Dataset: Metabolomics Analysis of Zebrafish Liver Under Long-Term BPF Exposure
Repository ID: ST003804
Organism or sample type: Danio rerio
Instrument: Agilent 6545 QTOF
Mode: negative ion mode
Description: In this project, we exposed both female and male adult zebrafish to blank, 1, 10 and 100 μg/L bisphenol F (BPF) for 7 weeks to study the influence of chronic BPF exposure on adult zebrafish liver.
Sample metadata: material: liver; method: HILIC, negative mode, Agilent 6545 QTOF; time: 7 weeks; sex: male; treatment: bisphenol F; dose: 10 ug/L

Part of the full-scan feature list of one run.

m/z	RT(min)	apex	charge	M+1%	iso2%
157.1	8.64	3.1e2	-	-	-
81.0	8.67	2.6e2	-	-	-
167.0	8.70	3.8e2	-	-	-
123.9	8.82	3.2e2	-	-	-
260.9	8.84	4.5e2	-	-	-
276.9	8.85	3.5e2	-	-	-
320.8	8.87	2.9e2	-	-	-
282.9	8.92	3.4e2	-	-	-
81.0	8.97	3.5e2	-	-	-
244.9	8.97	3.1e2	-	-	-
85.0	8.99	4.7e2	-	-	-
157.1	9.00	3.2e2	-	-	-
97.0	9.12	2.8e2	-	-	-
97.0	9.23	3.6e2	-	-	-
143.1	9.37	3.3e2	-	-	-
97.0	9.42	4.3e2	-	-	-
123.9	9.47	3.0e2	-	-	-
174.0	9.52	3.7e2	-	-	-
328.9	9.57	2.5e2	-	-	-
81.0	9.58	3.7e2	-	-	-
166.1	9.60	3.1e2	-	-	-
157.1	9.60	2.5e2	-	-	-
97.0	9.62	3.8e2	-	-	-
81.0	9.75	3.6e2	-	-	-
145.0	9.88	3.0e2	-	-	-
328.9	10.01	2.7e2	-	-	-
238.9	10.10	3.3e2	-	-	-
174.0	10.21	4.8e2	-	-	-
562.9	10.25	2.8e2	-	-	-
123.9	10.28	3.8e2	-	-	-
191.0	10.39	3.7e2	-	-	-
562.9	10.68	2.9e2	-	-	-
328.9	10.68	2.7e2	-	-	-
115.1	10.91	4.4e2	-	-	-
123.9	10.91	3.6e2	-	-	-
191.0	10.91	3.2e2	-	-	-
143.1	10.93	2.6e2	-	-	-
562.9	10.93	2.6e2	-	-	-
97.0	11.06	4.2e2	-	-	-
81.0	11.06	3.1e2	-	-	-
562.9	11.27	2.6e2	-	-	-
143.1	11.32	2.5e2	-	-	-
97.0	11.36	3.8e2	-	-	-
293.2	11.37	4.8e2	-	-	-
123.9	11.42	3.7e2	-	-	-
115.1	11.49	3.4e2	-	-	-
81.0	11.62	2.7e2	-	-	-
143.1	11.67	2.5e2	-	-	-
328.9	11.77	2.8e2	-	-	-
85.0	11.84	2.7e2	-	-	-
97.0	11.99	4.8e2	-	-	-
116.9	12.05	2.4e2	-	-	-
115.1	12.15	3.3e2	-	-	-
123.9	12.17	2.8e2	-	-	-
115.1	12.35	3.3e2	-	-	-
123.9	12.37	2.8e2	-	-	-
107.9	12.42	3.9e2	-	-	-
115.1	12.62	4.1e2	-	-	-
116.9	12.70	2.6e2	-	-	-
123.9	12.78	3.1e2	-	-	-
81.0	12.80	3.1e2	-	-	-
194.9	12.85	3.1e2	-	-	-
293.2	12.98	3.4e2	-	-	-
143.1	13.10	2.9e2	-	-	-
123.9	13.20	2.8e2	-	-	-
157.1	13.30	2.9e2	-	-	-
81.0	13.35	2.5e2	-	-	-
97.0	13.38	3.3e2	-	-	-
234.9	13.69	2.8e2	-	-	-
115.1	13.83	3.1e2	-	-	-
96.0	13.93	3.0e2	-	-	-
115.1	13.98	2.6e2	-	-	-
173.0	14.22	3.1e2	-	-	-
115.1	14.76	2.8e2	-	-	-
81.0	14.87	2.7e2	-	-	-
133.0	14.89	3.3e2	-	-	-
96.0	15.05	3.3e2	-	-	-
77.0	15.12	3.1e2	-	-	-
123.9	15.17	3.0e2	-	-	-
293.2	15.35	3.1e2	-	-	-
133.0	15.39	3.7e2	-	-	-
283.3	15.42	3.5e2	-	-	-
96.0	15.60	3.0e2	-	-	-
293.2	15.95	4.5e2	-	-	-
96.0	16.02	4.1e2	-	-	-
196.0	16.10	3.7e2	-	-	-
183.0	16.12	3.1e2	-	-	-
325.0	16.15	3.2e2	-	-	-
265.0	16.17	3.1e2	-	-	-
246.0	16.22	3.7e2	-	-	-
85.0	16.25	3.4e2	-	-	-
179.0	16.33	3.2e2	-	-	-
491.0	16.35	3.8e2	-	-	-
103.0	16.68	4.0e2	-	-	-
491.0	16.82	3.2e2	-	-	-
183.0	16.87	2.8e2	-	-	-
85.0	16.87	2.5e2	-	-	-
103.0	17.03	3.9e2	-	-	-
85.0	17.10	2.7e2	-	-	-
95.0	17.13	3.0e2	-	-	-
